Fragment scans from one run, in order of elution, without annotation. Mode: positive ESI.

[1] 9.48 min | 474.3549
82.944 77 | 109.100 68 | 149.076 61 | 156.148 65 | 161.102 77 | 183.122 61 | 212.119 75 | 249.069 85 | 250.108 76 | 251.049 355 | 284.812 62 | 305.130 94 | 306.126 71 | 307.109 190 | 312.111 68 | 361.198 159 | 362.230 190 | 363.172 120 | 363.228 109 | 364.170 70 | 388.394 66 | 401.035 60 | 409.313 58 | 442.093 57 | 471.327 85 | 471.381 71 | 472.396 62 | 474.354 999

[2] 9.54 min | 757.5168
91.976 34 | 108.018 34 | 115.076 34 | 198.975 99 | 218.918 36 | 249.160 30 | 252.193 29 | 254.091 41 | 265.964 30 | 284.813 46 | 287.109 36 | 301.136 34 | 325.124 32 | 428.729 33 | 447.358 42 | 472.408 31 | 498.234 34 | 505.336 44 | 506.342 50 | 541.165 30 | 545.361 28 | 563.390 47 | 593.711 39 | 711.089 29 | 737.498 37 | 754.448 31 | 755.447 43 | 757.517 999

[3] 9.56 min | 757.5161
148.978 66 | 195.004 40 | 219.115 47 | 235.155 49 | 244.171 40 | 288.201 40 | 335.227 41 | 338.156 41 | 349.092 46 | 352.801 40 | 389.247 105 | 391.302 47 | 435.808 48 | 519.366 56 | 524.869 40 | 563.379 54 | 575.615 44 | 619.519 61 | 621.416 43 | 670.128 40 | 672.101 44 | 679.461 61 | 724.194 56 | 731.197 56 | 737.497 54 | 754.465 41 | 755.452 46 | 757.518 999

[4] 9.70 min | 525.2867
95.085 65 | 151.143 55 | 158.078 51 | 172.098 58 | 176.995 48 | 177.124 52 | 182.888 49 | 184.886 48 | 186.109 57 | 190.902 89 | 230.980 57 | 243.141 57 | 251.201 61 | 259.072 53 | 284.823 48 | 293.180 65 | 317.312 52 | 337.166 48 | 394.845 48 | 423.841 57 | 433.281 56 | 449.130 49 | 468.150 49 | 469.337 48 | 523.271 49 | 523.371 75 | 523.587 57 | 525.286 999

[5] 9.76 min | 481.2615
113.004 49 | 124.087 48 | 135.116 45 | 148.976 42 | 153.095 43 | 162.997 50 | 163.106 40 | 172.095 112 | 181.953 36 | 184.885 74 | 187.119 38 | 201.035 38 | 201.164 49 | 201.858 36 | 217.195 37 | 219.751 39 | 222.156 40 | 268.124 39 | 268.899 40 | 324.236 42 | 360.440 42 | 410.287 37 | 420.389 39 | 433.053 38 | 478.376 48 | 479.319 45 | 479.368 96 | 481.263 999

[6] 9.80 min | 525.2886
87.932 45 | 158.959 56 | 172.093 54 | 190.903 49 | 192.142 43 | 218.986 39 | 221.002 40 | 233.138 55 | 233.184 43 | 241.081 41 | 252.134 42 | 293.295 49 | 351.227 43 | 383.384 48 | 413.361 40 | 416.247 42 | 439.359 52 | 443.423 40 | 447.295 47 | 448.279 43 | 453.386 39 | 462.370 42 | 479.194 39 | 522.509 53 | 522.585 43 | 523.265 83 | 523.445 67 | 525.286 999

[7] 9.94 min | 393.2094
85.030 132 | 97.101 95 | 107.085 90 | 111.121 90 | 121.098 83 | 131.086 80 | 144.013 80 | 147.126 86 | 149.026 144 | 158.061 88 | 158.084 146 | 162.077 84 | 172.093 101 | 182.160 83 | 184.892 158 | 187.092 79 | 188.118 106 | 191.184 82 | 211.145 137 | 223.103 90 | 235.177 86 | 300.278 78 | 331.181 78 | 331.218 76 | 354.367 177 | 391.195 102 | 391.342 114 | 393.208 999

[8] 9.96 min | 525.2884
90.989 94 | 95.100 99 | 97.101 76 | 109.100 96 | 110.874 71 | 121.102 78 | 159.115 80 | 172.095 77 | 181.051 89 | 181.099 72 | 184.891 107 | 190.904 72 | 193.196 75 | 198.181 71 | 202.998 75 | 293.135 78 | 293.282 78 | 312.121 76 | 330.310 76 | 431.389 78 | 435.854 82 | 481.403 162 | 505.430 94 | 510.398 72 | 523.272 125 | 523.376 108 | 523.420 117 | 525.287 999

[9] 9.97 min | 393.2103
95.085 170 | 111.123 111 | 134.093 128 | 147.121 133 | 149.026 200 | 158.963 156 | 165.034 122 | 167.111 109 | 167.991 112 | 171.933 137 | 172.096 118 | 173.100 175 | 181.091 124 | 186.114 122 | 189.013 105 | 189.052 109 | 197.094 124 | 214.211 135 | 233.066 132 | 233.132 111 | 257.107 130 | 274.087 116 | 274.153 116 | 345.277 141 | 347.213 111 | 391.186 164 | 391.227 179 | 393.208 999

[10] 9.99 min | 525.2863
49.964 73 | 99.046 62 | 107.082 53 | 121.096 67 | 133.841 56 | 134.039 56 | 135.116 57 | 141.134 84 | 158.090 69 | 172.097 97 | 173.055 55 | 173.097 63 | 181.024 53 | 190.896 53 | 221.188 56 | 250.108 55 | 253.139 65 | 301.136 56 | 315.057 62 | 329.284 56 | 340.217 66 | 373.243 55 | 443.415 65 | 454.258 55 | 522.597 66 | 523.262 92 | 523.597 71 | 525.287 999

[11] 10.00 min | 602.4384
111.119 88 | 150.950 71 | 163.000 72 | 172.098 77 | 174.184 73 | 176.147 63 | 225.066 87 | 240.119 82 | 265.137 95 | 276.167 72 | 299.169 68 | 322.145 71 | 326.172 65 | 344.155 68 | 360.169 65 | 376.170 75 | 378.181 84 | 434.196 64 | 437.235 87 | 469.233 67 | 488.300 95 | 490.314 181 | 491.324 65 | 550.052 67 | 557.462 68 | 600.421 203 | 600.483 67 | 602.436 999

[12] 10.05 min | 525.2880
111.117 67 | 123.077 58 | 125.136 58 | 148.979 84 | 172.094 101 | 181.948 56 | 190.903 109 | 223.114 57 | 229.164 72 | 230.080 57 | 235.199 67 | 239.042 67 | 239.233 70 | 252.121 71 | 253.145 56 | 259.126 58 | 269.160 68 | 279.158 57 | 281.131 59 | 290.826 60 | 351.081 67 | 359.211 57 | 375.940 59 | 405.345 58 | 425.320 77 | 454.725 65 | 479.272 59 | 525.289 999

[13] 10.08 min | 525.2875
121.100 55 | 122.953 71 | 135.109 60 | 139.986 73 | 148.985 63 | 161.135 74 | 170.142 58 | 172.095 115 | 180.182 69 | 190.904 134 | 191.899 65 | 193.013 124 | 217.230 63 | 226.111 54 | 231.001 56 | 263.170 84 | 265.069 77 | 275.270 56 | 319.067 66 | 324.143 60 | 358.167 67 | 400.800 57 | 414.186 62 | 438.233 66 | 522.281 56 | 522.369 67 | 522.413 63 | 525.287 999

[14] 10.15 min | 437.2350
107.963 49 | 109.100 65 | 110.899 52 | 123.116 61 | 127.076 62 | 130.092 52 | 134.108 57 | 136.132 51 | 137.020 47 | 151.148 57 | 165.090 65 | 171.113 66 | 182.896 48 | 184.888 75 | 186.115 55 | 199.027 56 | 211.141 55 | 269.111 53 | 282.119 52 | 288.161 57 | 345.162 52 | 349.162 48 | 362.178 53 | 375.843 59 | 388.340 54 | 403.351 51 | 435.223 125 | 437.236 999

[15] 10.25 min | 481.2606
119.085 56 | 142.082 51 | 151.112 74 | 172.094 56 | 183.103 61 | 184.887 59 | 199.151 66 | 209.119 50 | 221.103 51 | 245.110 53 | 254.114 55 | 255.076 67 | 279.042 54 | 291.100 65 | 291.205 51 | 295.113 57 | 302.158 65 | 305.241 74 | 341.215 64 | 343.227 58 | 352.207 50 | 363.124 53 | 419.466 52 | 436.245 52 | 478.259 60 | 479.253 76 | 479.507 50 | 481.262 999

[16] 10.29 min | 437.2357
95.090 60 | 101.064 52 | 107.087 54 | 107.963 52 | 113.059 43 | 148.983 48 | 165.169 44 | 168.058 46 | 172.108 58 | 175.111 48 | 176.992 45 | 184.891 48 | 186.113 155 | 197.197 54 | 213.107 47 | 225.051 64 | 267.122 53 | 268.112 79 | 275.147 53 | 305.330 51 | 324.189 46 | 326.215 50 | 347.181 46 | 390.225 74 | 413.061 46 | 435.218 69 | 435.334 49 | 437.236 999

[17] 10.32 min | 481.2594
90.972 68 | 95.086 85 | 111.904 77 | 158.153 59 | 159.120 61 | 161.102 60 | 172.096 67 | 177.055 70 | 184.887 65 | 217.881 59 | 221.079 72 | 241.161 59 | 277.143 57 | 278.873 72 | 281.151 59 | 288.127 73 | 316.201 57 | 321.186 58 | 329.281 59 | 332.194 68 | 343.214 79 | 344.228 58 | 373.104 82 | 413.306 65 | 434.171 69 | 435.311 71 | 479.290 74 | 481.262 999

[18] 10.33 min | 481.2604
97.097 49 | 117.089 59 | 135.116 55 | 136.086 58 | 158.954 48 | 161.130 47 | 172.097 73 | 173.102 69 | 186.113 55 | 210.140 70 | 233.154 54 | 238.969 46 | 247.125 48 | 251.166 61 | 254.101 82 | 263.131 46 | 298.166 49 | 315.184 71 | 339.777 57 | 375.200 54 | 389.264 79 | 389.817 48 | 433.235 53 | 440.335 78 | 463.430 48 | 479.102 108 | 479.252 80 | 481.262 999

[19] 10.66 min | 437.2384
106.085 109 | 126.989 102 | 148.981 103 | 163.147 94 | 169.021 92 | 172.097 148 | 181.112 126 | 193.008 131 | 196.135 94 | 197.047 90 | 216.115 103 | 231.058 89 | 232.847 116 | 233.078 90 | 256.079 92 | 258.950 89 | 275.138 96 | 317.195 118 | 320.076 96 | 342.917 90 | 345.188 94 | 345.229 102 | 365.382 96 | 372.215 96 | 402.948 100 | 418.355 137 | 435.191 111 | 437.237 999

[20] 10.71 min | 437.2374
90.978 129 | 111.115 92 | 117.068 112 | 151.080 100 | 158.965 86 | 162.998 89 | 172.092 94 | 173.098 95 | 186.114 88 | 187.043 99 | 191.026 97 | 200.127 91 | 207.979 85 | 212.099 86 | 226.955 83 | 231.086 115 | 232.981 143 | 240.092 86 | 242.284 85 | 261.123 94 | 267.103 111 | 299.009 99 | 310.182 97 | 331.187 88 | 349.204 85 | 369.195 86 | 377.175 85 | 437.235 999

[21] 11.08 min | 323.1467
87.043 100 | 153.981 76 | 172.098 94 | 186.005 86 | 189.044 75 | 200.975 65 | 201.018 77 | 215.037 136 | 215.894 75 | 216.014 83 | 220.869 111 | 227.986 162 | 229.998 131 | 233.043 107 | 245.996 439 | 246.039 66 | 247.003 66 | 248.013 103 | 251.124 150 | 260.012 887 | 260.995 120 | 278.022 724 | 279.026 94 | 290.022 788 | 291.027 72 | 308.033 999 | 309.034 133 | 323.146 492

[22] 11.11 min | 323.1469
87.044 102 | 90.976 106 | 153.983 123 | 172.096 210 | 186.010 90 | 197.976 155 | 213.015 90 | 215.035 174 | 215.987 72 | 216.015 78 | 227.986 146 | 229.998 233 | 230.982 74 | 233.045 71 | 245.997 544 | 247.005 79 | 248.014 294 | 251.128 301 | 255.101 76 | 260.012 878 | 260.997 171 | 278.022 999 | 279.028 87 | 290.022 659 | 291.021 95 | 308.033 850 | 309.039 165 | 323.147 406

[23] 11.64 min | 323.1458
108.018 64 | 116.972 73 | 172.098 222 | 183.009 73 | 186.007 108 | 192.870 75 | 193.081 62 | 201.018 84 | 215.034 284 | 215.982 154 | 227.986 308 | 230.001 204 | 230.867 88 | 233.044 76 | 245.997 393 | 246.996 58 | 248.013 111 | 251.128 110 | 254.097 76 | 260.011 534 | 261.010 58 | 277.010 58 | 278.021 999 | 279.026 160 | 290.021 667 | 308.032 766 | 309.034 73 | 323.143 400

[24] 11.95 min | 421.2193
90.975 152 | 95.084 128 | 119.989 138 | 120.999 118 | 137.817 144 | 142.082 134 | 146.979 138 | 147.997 230 | 148.981 999 | 172.093 120 | 208.108 154 | 214.020 120 | 217.080 130 | 219.022 144 | 219.059 182 | 220.995 134 | 221.073 110 | 226.955 174 | 235.967 130 | 267.025 144 | 285.111 124 | 287.157 164 | 304.141 150 | 359.180 116 | 362.185 110 | 378.279 112 | 419.308 120 | 421.218 469

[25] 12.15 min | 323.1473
87.046 120 | 153.987 155 | 167.016 78 | 172.097 310 | 173.097 79 | 184.981 92 | 199.994 105 | 201.017 78 | 215.032 113 | 215.891 87 | 227.985 183 | 229.999 71 | 230.979 74 | 233.044 83 | 233.152 77 | 233.902 89 | 245.996 201 | 248.013 332 | 251.128 136 | 260.012 577 | 260.996 68 | 278.022 460 | 279.025 180 | 290.023 574 | 291.024 89 | 308.034 999 | 309.037 71 | 323.146 480

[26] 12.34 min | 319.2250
87.044 124 | 134.113 130 | 152.997 94 | 155.942 111 | 162.998 98 | 167.013 94 | 172.097 302 | 183.008 152 | 184.984 121 | 186.009 152 | 194.084 102 | 197.975 122 | 202.002 114 | 213.006 97 | 215.040 216 | 223.894 98 | 227.980 148 | 230.010 191 | 231.031 148 | 233.042 148 | 245.995 295 | 248.016 186 | 254.103 167 | 260.012 751 | 278.023 691 | 281.022 118 | 290.023 551 | 308.033 999

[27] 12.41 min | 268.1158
87.044 451 | 100.075 220 | 101.059 999 | 102.062 216 | 112.074 86 | 132.989 113 | 137.139 93 | 141.070 91 | 144.056 91 | 157.096 86 | 167.124 81 | 172.097 392 | 186.113 291 | 187.228 86 | 188.113 98 | 194.067 101 | 194.109 96 | 199.103 73 | 201.139 85 | 203.033 68 | 208.123 76 | 211.107 83 | 215.106 107 | 221.881 91 | 224.140 98 | 226.157 123 | 238.134 113 | 266.204 71

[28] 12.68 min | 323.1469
107.035 81 | 162.997 92 | 167.016 224 | 172.098 307 | 183.010 100 | 184.982 108 | 186.012 108 | 197.053 79 | 197.973 92 | 201.017 92 | 215.034 309 | 215.892 86 | 215.984 107 | 220.885 86 | 227.985 183 | 230.003 179 | 230.978 106 | 233.900 174 | 245.995 434 | 248.010 116 | 251.128 247 | 254.103 101 | 260.011 928 | 278.023 999 | 290.022 738 | 291.022 184 | 308.033 902 | 323.145 612

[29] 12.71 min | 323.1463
87.041 101 | 101.064 72 | 153.984 123 | 172.098 424 | 173.791 84 | 183.007 100 | 186.007 134 | 198.996 64 | 201.022 73 | 202.992 65 | 215.034 178 | 215.894 112 | 227.987 241 | 229.998 191 | 230.985 64 | 233.897 82 | 245.995 253 | 248.009 151 | 251.124 125 | 254.099 128 | 260.012 641 | 278.022 999 | 279.024 114 | 290.021 603 | 291.025 82 | 292.013 73 | 308.033 810 | 323.146 371

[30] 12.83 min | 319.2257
92.030 107 | 122.035 97 | 151.078 110 | 153.000 159 | 154.007 96 | 159.891 100 | 172.098 395 | 186.009 127 | 201.022 142 | 204.025 104 | 208.215 100 | 215.037 186 | 217.163 96 | 218.008 101 | 227.987 193 | 230.004 135 | 245.995 416 | 248.013 252 | 254.101 217 | 260.012 755 | 261.006 148 | 273.154 96 | 278.025 999 | 290.019 562 | 308.034 930 | 317.122 145 | 317.270 96 | 319.224 144

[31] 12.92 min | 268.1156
62.083 68 | 87.045 281 | 95.982 86 | 101.059 999 | 102.061 175 | 105.954 76 | 112.074 101 | 134.060 84 | 136.142 106 | 158.081 58 | 167.052 92 | 171.087 83 | 172.096 152 | 173.100 63 | 185.973 98 | 186.112 352 | 187.110 72 | 196.107 79 | 206.859 66 | 222.132 69 | 223.132 70 | 225.150 59 | 226.105 73 | 227.890 58 | 238.118 87 | 255.132 80 | 266.191 61 | 268.117 62

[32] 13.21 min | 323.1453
172.099 234 | 183.008 93 | 186.005 221 | 201.014 103 | 215.035 176 | 215.889 71 | 216.014 100 | 220.867 103 | 227.985 146 | 229.998 151 | 233.897 73 | 243.883 73 | 245.994 231 | 248.008 188 | 251.122 240 | 254.106 72 | 260.010 421 | 260.993 87 | 261.014 108 | 262.989 79 | 278.021 999 | 278.124 73 | 279.014 83 | 290.019 522 | 291.024 88 | 308.031 760 | 309.033 86 | 323.145 556

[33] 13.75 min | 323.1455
87.043 119 | 155.996 101 | 172.093 247 | 201.017 228 | 215.036 97 | 215.888 97 | 215.985 166 | 216.017 97 | 227.983 84 | 230.000 264 | 230.987 89 | 233.042 84 | 233.901 90 | 234.031 80 | 243.884 99 | 245.995 180 | 248.009 82 | 251.123 104 | 260.011 598 | 260.997 91 | 261.900 103 | 278.021 638 | 279.027 75 | 279.996 80 | 290.021 638 | 308.031 999 | 309.035 89 | 323.144 767

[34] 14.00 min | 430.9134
90.975 467 | 104.007 172 | 131.089 116 | 148.983 210 | 155.021 128 | 158.964 999 | 160.968 118 | 163.003 141 | 175.011 109 | 182.964 132 | 184.886 151 | 196.060 109 | 208.205 112 | 217.127 109 | 226.952 473 | 227.026 305 | 227.962 130 | 228.920 120 | 228.974 122 | 230.982 114 | 231.058 130 | 233.992 122 | 280.045 124 | 303.112 133 | 315.142 112 | 375.322 111 | 429.221 299 | 429.336 195

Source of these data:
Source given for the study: environmental samples
Acquired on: maXis
Preparation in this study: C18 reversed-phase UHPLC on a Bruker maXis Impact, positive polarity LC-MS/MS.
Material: bacterial isolate
Setting: cave
Study: Cave Bacteria Metabolic Profiling
